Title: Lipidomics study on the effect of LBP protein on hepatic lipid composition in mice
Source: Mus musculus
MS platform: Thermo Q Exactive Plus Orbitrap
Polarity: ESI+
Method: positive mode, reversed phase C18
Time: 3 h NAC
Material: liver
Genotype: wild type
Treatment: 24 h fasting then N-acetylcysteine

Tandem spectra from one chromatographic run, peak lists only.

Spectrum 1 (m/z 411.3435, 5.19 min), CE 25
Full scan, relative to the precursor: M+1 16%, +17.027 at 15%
411.344 = 100 | 102.832 = 2 | 87.661 = 1 | 120.530 = 1

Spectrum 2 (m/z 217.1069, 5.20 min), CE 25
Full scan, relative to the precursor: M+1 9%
217.106 = 100 | 155.070 = 74 | 173.080 = 71 | 111.044 = 31 | 80.948 = 12 | 129.054 = 9 | 199.096 = 8 | 101.060 = 8 | 89.060 = 8 | 83.049 = 5 | 133.101 = 4 | 83.086 = 4 | 168.057 = 3 | 90.976 = 3

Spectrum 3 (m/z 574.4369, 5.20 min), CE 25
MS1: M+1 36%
102.128 = 100

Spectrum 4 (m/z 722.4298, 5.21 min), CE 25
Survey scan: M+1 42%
102.128 = 100

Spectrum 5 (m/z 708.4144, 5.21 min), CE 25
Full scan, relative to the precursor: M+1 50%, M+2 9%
88.112 = 100 | 495.265 = 8 | 551.326 = 8 | 607.390 = 7 | 663.453 = 6

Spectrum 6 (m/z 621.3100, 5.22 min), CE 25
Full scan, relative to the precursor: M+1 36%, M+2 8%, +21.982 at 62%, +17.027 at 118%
509.184 = 100 | 621.304 = 99 | 453.121 = 40 | 279.114 = 34 | 223.051 = 31 | 271.204 = 24 | 335.175 = 23 | 565.246 = 23 | 433.153 = 20 | 215.142 = 12 | 397.056 = 6 | 297.123 = 5 | 147.116 = 5 | 213.162 = 5

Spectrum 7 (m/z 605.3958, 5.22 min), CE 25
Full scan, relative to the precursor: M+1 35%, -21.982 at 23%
605.394 = 100 | 301.228 = 2 | 587.384 = 2 | 475.332 = 1 | 135.985 = 1 | 137.845 = 1

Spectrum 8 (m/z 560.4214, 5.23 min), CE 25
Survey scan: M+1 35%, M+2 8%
88.112 = 100 | 226.755 = 4

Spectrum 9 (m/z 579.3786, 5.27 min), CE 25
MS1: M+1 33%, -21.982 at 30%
579.377 = 100 | 511.313 = 3 | 231.048 = 3 | 144.839 = 2 | 198.882 = 2 | 223.202 = 2

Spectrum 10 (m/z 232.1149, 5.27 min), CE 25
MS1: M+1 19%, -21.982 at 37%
232.115 = 100 | 173.080 = 2 | 91.900 = 1

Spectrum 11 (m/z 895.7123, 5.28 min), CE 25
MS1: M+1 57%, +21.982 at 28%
550.491 = 100 | 184.073 = 67 | 759.160 = 59 | 456.660 = 49

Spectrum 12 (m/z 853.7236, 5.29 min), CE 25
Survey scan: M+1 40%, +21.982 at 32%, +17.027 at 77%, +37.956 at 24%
853.726 = 100 | 597.486 = 11 | 575.506 = 6 | 184.073 = 5 | 229.145 = 4 | 94.856 = 4 | 110.942 = 3 | 573.486 = 3 | 301.234 = 3 | 151.116 = 3 | 540.328 = 3 | 395.357 = 2 | 162.959 = 2 | 334.715 = 2

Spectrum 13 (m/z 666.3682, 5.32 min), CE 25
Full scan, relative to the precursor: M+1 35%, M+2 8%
621.310 = 100 | 509.185 = 23 | 565.246 = 12 | 335.176 = 6 | 453.123 = 6 | 279.112 = 5 | 271.206 = 4 | 433.151 = 4

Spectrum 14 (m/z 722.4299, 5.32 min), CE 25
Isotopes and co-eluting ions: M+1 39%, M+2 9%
102.128 = 100

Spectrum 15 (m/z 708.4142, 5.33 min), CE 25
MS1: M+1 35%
88.112 = 100 | 607.391 = 21 | 551.326 = 21 | 663.453 = 14 | 495.264 = 14 | 301.220 = 4

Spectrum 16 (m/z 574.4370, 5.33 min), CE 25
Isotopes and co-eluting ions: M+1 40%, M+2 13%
102.128 = 100 | 301.217 = 6

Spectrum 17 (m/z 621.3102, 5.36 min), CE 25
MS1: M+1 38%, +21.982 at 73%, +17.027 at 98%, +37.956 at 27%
621.308 = 100 | 509.184 = 83 | 453.121 = 33 | 223.051 = 29 | 279.114 = 27 | 271.205 = 21 | 433.154 = 19 | 335.177 = 17 | 565.244 = 16 | 215.142 = 10 | 397.060 = 7 | 301.228 = 5 | 241.063 = 5 | 147.116 = 5

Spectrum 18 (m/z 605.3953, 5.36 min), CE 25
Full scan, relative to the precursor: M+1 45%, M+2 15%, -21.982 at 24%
605.394 = 100 | 301.210 = 5 | 301.247 = 5 | 274.949 = 3

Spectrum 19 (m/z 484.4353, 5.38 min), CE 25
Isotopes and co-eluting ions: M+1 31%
484.434 = 100 | 85.029 = 54 | 301.224 = 8 | 425.362 = 6 | 121.104 = 3 | 424.121 = 2 | 306.897 = 2 | 340.260 = 2

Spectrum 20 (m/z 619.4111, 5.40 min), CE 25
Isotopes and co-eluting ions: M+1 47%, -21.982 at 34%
619.410 = 100 | 489.348 = 3 | 601.399 = 1 | 154.846 = 1 | 301.208 = 1 | 301.246 = 1 | 154.860 = 1 | 244.841 = 1

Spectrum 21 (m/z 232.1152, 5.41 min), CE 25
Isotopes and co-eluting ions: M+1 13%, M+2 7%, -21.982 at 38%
232.115 = 100 | 228.829 = 2 | 124.002 = 1

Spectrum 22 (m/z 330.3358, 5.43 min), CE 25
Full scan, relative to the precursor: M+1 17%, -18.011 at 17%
330.336 = 100 | 301.213 = 5 | 87.652 = 2

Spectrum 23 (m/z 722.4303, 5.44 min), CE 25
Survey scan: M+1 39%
102.128 = 100

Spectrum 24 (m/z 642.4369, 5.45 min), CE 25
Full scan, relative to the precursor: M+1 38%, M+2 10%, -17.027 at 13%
119.086 = 100 | 301.228 = 7 | 467.366 = 7 | 625.411 = 5 | 579.409 = 5 | 149.074 = 4

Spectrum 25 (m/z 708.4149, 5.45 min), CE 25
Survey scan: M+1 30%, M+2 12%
88.113 = 100 | 551.329 = 24 | 495.264 = 21 | 607.389 = 20 | 663.453 = 16

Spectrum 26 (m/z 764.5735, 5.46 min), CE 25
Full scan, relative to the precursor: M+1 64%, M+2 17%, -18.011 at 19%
102.128 = 100 | 623.500 = 11 | 184.073 = 7 | 491.372 = 6 | 467.371 = 4 | 272.957 = 3

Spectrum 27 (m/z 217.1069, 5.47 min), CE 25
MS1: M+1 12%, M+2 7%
217.106 = 100 | 173.081 = 68 | 155.070 = 60 | 111.044 = 26 | 80.948 = 15 | 129.054 = 10 | 101.060 = 8 | 199.096 = 8 | 89.060 = 5 | 90.977 = 5 | 83.049 = 4 | 133.101 = 4 | 135.116 = 4 | 143.070 = 4

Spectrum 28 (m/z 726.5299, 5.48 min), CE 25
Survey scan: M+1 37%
102.128 = 100 | 231.378 = 4 | 231.355 = 4 | 163.709 = 4 | 161.421 = 4 | 153.312 = 3 | 119.087 = 3

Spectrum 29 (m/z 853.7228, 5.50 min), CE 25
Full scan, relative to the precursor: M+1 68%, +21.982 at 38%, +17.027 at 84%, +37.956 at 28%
853.725 = 100 | 597.486 = 12 | 184.073 = 7 | 575.505 = 6 | 94.856 = 3 | 573.488 = 3 | 229.872 = 2 | 571.473 = 2 | 579.531 = 2 | 301.210 = 2 | 179.015 = 2 | 81.070 = 2 | 94.862 = 2

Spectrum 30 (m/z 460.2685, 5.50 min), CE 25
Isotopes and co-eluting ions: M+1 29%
119.086 = 100 | 135.080 = 25 | 415.210 = 8 | 281.139 = 6 | 226.741 = 4 | 129.055 = 3
